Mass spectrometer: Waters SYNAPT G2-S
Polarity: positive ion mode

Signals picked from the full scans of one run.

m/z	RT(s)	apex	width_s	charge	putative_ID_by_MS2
301.2156	456	9.3e3	21	-
133.1011	456	9.2e3	18	-
119.0857	456	9.1e3	18	-
105.0701	456	9.1e3	18	-
117.0701	456	8.6e3	26	-
221.1535	456	5.9e3	18	-
118.0653	456	5.7e3	18	-
285.1842	456	5.5e3	34	-
135.1169	456	4.9e3	48	-
107.0855	456	4.4e3	34	-
233.1534	456	4.1e3	35	-
189.1637	456	3.9e3	81	-
235.1690	456	3.7e3	21	-
207.1377	456	3.5e3	23	-
121.1013	456	3.5e3	68	-
469.3294	461	2.9e4	30	-
473.3236	461	2.5e4	21	1
495.3059	461	2.1e4	25	1
397.3092	461	1.6e4	21	1
415.3186	461	1.2e4	35	-
509.2847	461	5.6e3	39	1
417.1868	461	5.4e3	21	-
501.3191	465	6.7e4	17	-	C30H45O6+
463.3037	465	6.6e4	12	-
483.3084	465	2.9e4	21	1
485.2859	465	2.3e4	21	1
669.3216	465	1.6e4	26	-
447.3072	465	1.4e4	30	-
504.2738	465	1.2e4	86	1
253.1950	465	9.4e3	69	-
494.2552	465	9.2e3	17	-
263.1638	465	8.9e3	21	-
271.2054	465	8.4e3	21	-
512.2663	465	7.4e3	26	-
534.2473	465	7.2e3	17	-
476.2450	465	5.8e3	26	-
520.3060	465	5.3e3	26	1
379.2446	465	5.2e3	30	-
504.3095	465	4.8e3	30	-
487.3371	465	4.5e3	42	-
